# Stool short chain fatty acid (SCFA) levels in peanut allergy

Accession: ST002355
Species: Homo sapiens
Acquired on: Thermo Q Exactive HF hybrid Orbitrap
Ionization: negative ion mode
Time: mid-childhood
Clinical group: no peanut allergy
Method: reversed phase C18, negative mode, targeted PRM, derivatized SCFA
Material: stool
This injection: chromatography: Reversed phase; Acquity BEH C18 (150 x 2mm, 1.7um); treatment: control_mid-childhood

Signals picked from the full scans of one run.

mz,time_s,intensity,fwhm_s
153.0628,345,2.0e4,4
151.0503,345,2.0e4,4
258.0561,345,1.5e4,5
410.9893,345,1.2e4,7
178.0582,345,1.2e4,2
430.1143,345,1.1e4,3
209.0660,345,1.1e4,6
171.0191,345,7.9e3,5
163.0389,345,7.7e3,8
228.9083,345,1.9e4,10
315.0736,345,1.6e4,3
225.0071,345,1.4e4,3
207.0506,345,1.4e4,6
291.9557,345,1.1e4,5
309.8795,345,1.1e4,56
362.9410,345,9.7e3,2
218.9630,345,9.5e3,66
265.9507,345,9.2e3,8
212.9104,345,8.9e3,27
277.0021,345,8.0e3,2
308.0500,346,2.6e4,4
398.0817,346,2.4e4,2
322.0625,346,1.9e4,2
318.9219,346,1.9e4,4
289.0238,346,1.5e4,2
337.8890,346,1.1e4,6
164.0456,346,1.1e4,4
186.9817,346,7.9e3,50
177.0395,346,6.5e3,2
295.9821,346,1.3e4,5
206.8397,346,1.2e4,38
248.8997,346,1.0e4,4
227.9979,346,1.0e4,4
347.0844,346,9.6e3,2
155.0316,346,6.7e3,2
209.9204,346,1.8e4,2
207.0601,346,9.4e3,2
312.9085,346,8.9e3,7
292.0246,346,8.6e3,3
204.9923,346,7.5e3,5
341.0042,346,7.2e3,2
191.0190,347,1.1e4,2
302.8990,347,1.0e4,51
172.9289,347,9.6e3,1
353.8564,347,6.7e3,2
188.9325,347,1.1e4,33
170.9846,347,8.4e3,3
218.9819,347,8.2e3,2
272.9805,347,7.3e3,2
240.9023,347,6.5e3,2
150.9335,347,6.0e3,14
343.1049,347,1.5e4,5
287.9126,347,8.9e3,10
161.9020,347,6.8e3,47
234.9290,347,6.8e3,3
161.0021,347,6.6e3,2
206.8426,347,6.5e3,18
216.8696,347,6.3e3,2
256.0381,347,1.8e4,3
259.8559,347,1.1e4,30
174.9969,347,1.1e4,14
251.8220,347,1.0e4,27
420.8596,347,9.5e3,11
366.1769,347,9.5e3,5
232.9892,347,8.1e3,2
236.7587,348,1.3e4,12
272.8989,348,1.2e4,52
401.1710,348,1.1e4,2
269.8450,348,9.5e3,51
180.8120,348,8.2e3,4
209.9206,348,1.9e4,3
226.8974,348,9.3e3,20
186.9334,348,8.7e3,12
305.9178,348,8.4e3,66
213.8871,348,7.7e3,3
208.8396,348,6.0e3,8
169.0496,348,6.1e3,4
200.9190,349,8.8e3,9
196.9405,349,6.5e3,22
235.9920,349,2.4e4,2
175.9679,349,6.2e3,4
202.9284,349,6.2e3,47
277.0942,349,8.8e3,3
233.0431,349,8.3e3,1
155.9305,349,7.9e3,66
209.0661,349,6.4e3,3
153.0159,349,6.3e3,13
250.0469,350,1.3e4,3
174.9137,350,9.7e3,5
236.0027,350,9.4e3,4
363.8695,350,6.9e3,18
214.0482,350,5.9e3,4
282.0732,350,8.6e3,4
216.8715,350,7.4e3,17
236.8776,350,7.3e3,26
179.0342,350,6.4e3,4
154.0136,350,5.9e3,6
191.0181,350,9.6e3,9
235.8484,350,8.3e3,5
195.9240,350,7.3e3,7
273.9233,350,6.3e3,14
341.0042,350,6.2e3,5
219.9308,350,8.2e3,8
267.8869,350,6.8e3,5
207.9842,351,1.1e4,8
307.8561,351,1.0e4,59
355.8935,351,6.2e3,5
187.8936,351,5.9e3,3
208.8367,351,1.1e4,38
319.8096,351,6.4e3,5
410.8126,351,7.2e3,11
272.9805,351,6.0e3,3
256.8463,352,9.3e3,37
355.8620,352,9.2e3,30
166.8937,352,6.3e3,3
189.8883,352,9.8e3,24
276.9915,352,6.4e3,7
215.8863,352,1.6e4,54
305.0891,352,5.9e3,1
317.9451,353,1.1e4,65
351.0947,353,9.9e3,3
235.8610,353,2.7e4,2
207.8771,353,1.1e4,2
221.8421,353,1.2e4,65
174.9139,353,9.5e3,2
170.9846,354,8.5e3,66
269.9259,354,7.7e3,46
231.8710,354,8.0e3,29
378.7787,354,5.9e3,8
258.8190,354,7.2e3,40
154.8975,354,7.1e3,9
163.8460,354,7.0e3,12
362.9411,354,6.9e3,13
164.8353,354,6.7e3,19
174.8282,355,8.6e3,8
213.8872,355,6.0e3,9
209.9207,355,1.5e4,10
218.8534,355,7.7e3,18
216.8686,355,7.2e3,28
256.8219,355,6.7e3,41
191.9312,355,6.5e3,4
283.9293,355,6.1e3,2
201.9056,356,1.1e4,67
172.8312,356,7.5e3,54
168.8354,356,2.0e4,64
161.8489,356,9.6e3,13
291.0737,356,6.9e3,3
174.8281,356,6.5e3,2
296.8903,356,6.1e3,5
252.9966,356,5.8e3,1
255.8575,357,1.2e4,53
341.0891,357,6.7e3,3
250.0469,357,1.2e4,3
379.8210,357,7.1e3,16
175.8252,357,6.3e3,8
411.8549,357,6.0e3,4
175.9237,357,5.9e3,8
235.9914,357,2.7e4,3
200.9972,357,2.6e4,4
235.8588,357,1.1e4,1
353.8565,357,6.5e3,4
247.1377,358,1.3e4,3
207.9853,358,9.4e3,3
181.0110,358,6.5e3,3
221.1041,358,1.4e4,3
265.8865,358,1.3e4,46
174.9977,358,9.2e3,3
164.0344,358,7.8e3,54
207.8774,358,1.0e4,5
174.9142,358,1.0e4,5
351.9008,358,6.1e3,5
166.9425,359,6.9e3,27
217.8835,359,1.2e4,48
187.8936,359,7.1e3,19
210.9830,359,6.4e3,42
229.9008,359,6.2e3,15
235.9900,360,2.6e4,2
177.0397,360,8.7e3,22
322.0627,360,7.6e3,4
172.9288,360,8.8e3,28
272.9211,360,7.2e3,56
263.8555,360,7.1e3,43
346.1238,360,6.9e3,5
227.9125,361,7.3e3,23
235.8613,361,2.8e4,3
330.0944,361,1.7e4,4
207.8771,361,1.1e4,5
347.0846,361,7.5e3,3
150.9978,361,6.4e3,19
372.9025,361,6.0e3,11
174.9139,361,9.7e3,5
169.0497,361,6.0e3,14
252.9951,361,6.0e3,8
357.0842,361,1.5e4,3
265.1307,361,1.3e4,3
304.9173,361,1.2e4,15
336.1680,361,8.1e3,3
242.8744,361,6.2e3,6
318.8749,361,6.0e3,13
179.0342,362,7.3e3,25
186.9333,362,6.7e3,9
235.9900,362,2.7e4,2
321.1014,362,2.1e4,3
262.8923,362,8.5e3,42
323.9007,362,6.5e3,3
214.0482,362,6.3e3,19
296.8903,363,5.9e3,8
189.1318,363,1.7e4,3
195.9064,363,6.1e3,12
290.9910,363,6.9e3,8
211.9921,363,6.2e3,3
223.8478,363,6.1e3,8
322.1521,364,1.2e4,2
209.9207,364,1.5e4,9
177.8647,364,7.9e3,63
184.8965,364,7.5e3,4
312.9085,364,6.0e3,8
253.1755,364,7.5e3,3
240.9938,364,7.3e3,4
353.8568,365,8.3e3,7
263.1500,365,1.2e4,43
254.8920,365,7.5e3,34
264.8892,365,6.1e3,12
216.9368,365,1.1e4,45
194.8551,365,8.3e3,61
174.8279,365,6.8e3,3
362.1836,365,6.5e3,3
240.9106,365,6.2e3,7
235.8612,366,2.7e4,3
174.9978,366,9.9e3,2
207.8772,366,9.9e3,3
174.9137,366,9.8e3,4
153.9958,367,9.7e3,3
294.9858,367,7.1e3,3
235.9900,367,2.7e4,4
201.8015,367,1.1e4,14
389.1235,367,9.0e3,3
170.8700,367,6.6e3,47
193.0500,367,6.4e3,11
355.0198,367,7.5e3,2
357.1206,368,1.1e4,5
346.1237,368,9.5e3,9
321.9425,368,7.3e3,7
197.9396,368,6.7e3,14
242.8744,368,6.4e3,2
341.9056,368,6.9e3,6
237.9073,368,6.8e3,5
290.9910,368,6.0e3,4
185.0812,369,7.6e3,56
341.0042,369,9.7e3,11
165.0548,369,8.4e3,41
309.1477,369,1.9e4,3
191.1443,369,1.1e4,2
174.9969,369,1.1e4,3
203.0132,369,7.4e3,24
243.9261,369,7.1e3,15
429.8597,370,7.1e3,20
267.8869,370,6.4e3,11
235.8613,370,2.7e4,3
321.1139,370,2.0e4,2
201.9318,370,1.0e4,68
207.8773,370,9.8e3,3
174.9140,370,9.5e3,3
202.9968,370,6.8e3,45
161.0022,371,6.1e3,5
249.9637,371,8.2e3,56
344.1098,371,6.2e3,3
325.0556,371,1.2e4,2
241.1020,371,1.0e4,3
253.8267,371,6.6e3,51
320.9038,371,6.2e3,15
294.9859,371,5.9e3,13
320.0637,371,1.6e4,3
163.8460,371,6.9e3,20
222.8989,371,6.5e3,2
293.0449,371,6.1e3,2
355.9566,372,2.3e4,3
321.9116,372,7.7e3,7
153.0159,372,6.3e3,16
357.9541,372,6.2e3,1
353.8567,372,6.1e3,10
381.9331,372,7.7e3,3
309.9134,372,7.3e3,43
238.0829,372,7.8e3,3
154.8975,372,6.8e3,15
155.0116,372,5.9e3,3
339.9083,372,1.4e4,60
174.9968,372,1.0e4,11
228.9633,372,8.6e3,61
333.8982,373,8.5e3,65
279.0735,373,6.2e3,3
235.8613,373,2.6e4,3
207.8773,373,9.9e3,3
174.9140,373,9.3e3,3
369.9057,373,6.9e3,5
290.9910,373,5.9e3,7
191.0190,373,8.6e3,35
227.9125,373,6.8e3,12
174.8282,374,7.0e3,9
231.0284,374,6.0e3,5
209.9207,374,1.4e4,3
172.8294,374,1.6e4,63
235.9900,374,2.6e4,2
307.9163,374,9.6e3,41
259.8971,374,8.2e3,45
311.8749,374,8.0e3,62
366.1782,375,1.2e4,2
229.9370,375,7.6e3,45
207.8772,376,9.4e3,5
235.8614,376,2.6e4,3
174.9140,376,9.0e3,5
248.8997,376,6.7e3,25
159.0653,376,7.3e3,65
166.9259,376,6.8e3,7
195.9240,376,6.3e3,8
209.9207,376,1.4e4,2
166.9424,376,6.2e3,2
312.9085,376,6.2e3,6
322.1521,377,1.6e4,3
225.0615,377,6.0e3,3
294.1289,377,1.8e4,3
296.0888,377,6.8e3,3
235.8622,378,2.6e4,2
209.9205,378,1.4e4,1
347.1370,378,6.9e3,3
195.0244,378,6.5e3,3
168.9909,378,6.0e3,5
261.1344,378,1.1e4,26
164.8353,378,6.9e3,33
320.1180,378,9.6e3,3
362.1836,379,1.0e4,2
159.1017,379,6.7e3,18
296.8903,379,6.4e3,17
287.0786,379,6.9e3,2
253.0304,379,5.9e3,15
235.9901,379,2.6e4,2
382.1925,379,1.0e4,3
174.8282,379,6.5e3,4
265.0106,379,6.4e3,6
158.0813,379,8.2e3,65
154.8975,379,5.9e3,10
250.0469,380,1.2e4,3
177.0397,380,6.2e3,15
343.1048,380,1.5e4,3
154.9896,380,7.2e3,47
236.8776,380,5.9e3,9
171.0192,380,6.3e3,11
207.8774,381,9.6e3,3
279.1099,381,8.6e3,3
235.8613,381,2.5e4,3
174.9141,381,9.1e3,3
273.9233,381,6.0e3,3
287.0885,381,6.9e3,12
222.8989,381,6.8e3,35
337.1156,382,8.4e3,2
209.9208,382,1.5e4,6
320.8909,382,1.0e4,53
235.9898,382,2.6e4,2
421.0463,382,1.1e4,3
182.9766,383,6.0e3,11
235.8612,383,2.5e4,3
174.9979,383,1.3e4,2
231.0084,383,6.5e3,21
174.9141,384,9.4e3,3
207.8772,384,9.3e3,3
353.8568,384,6.1e3,7
257.9190,384,5.9e3,6
247.1378,384,7.4e3,2
209.9290,384,6.2e3,6
252.9967,384,6.1e3,14
221.0239,384,7.5e3,29
185.0271,384,6.5e3,4
235.9899,385,2.5e4,2
173.9438,385,6.7e3,59
191.1444,386,1.5e4,3
362.1473,386,7.6e3,2
235.8611,386,2.5e4,4
327.8594,386,6.1e3,7
242.8744,387,6.1e3,21
187.8936,387,5.9e3,6
247.0034,387,5.9e3,4
287.9127,387,7.0e3,38
315.0737,388,2.7e4,2
360.9536,388,1.2e4,3
327.0583,388,1.2e4,3
227.9125,388,7.0e3,5
300.0392,388,6.4e3,2
259.0361,388,2.0e4,1
362.9512,388,1.1e4,3
332.0502,389,7.0e3,3
242.0136,389,6.4e3,29
235.0198,389,6.3e3,14
153.0159,389,6.0e3,31
198.8847,389,5.9e3,3
332.9322,389,5.9e3,10
235.9916,389,2.6e4,2
288.9366,389,6.6e3,42
379.8211,389,6.6e3,22
168.9909,389,5.9e3,12
207.9855,389,6.6e3,2
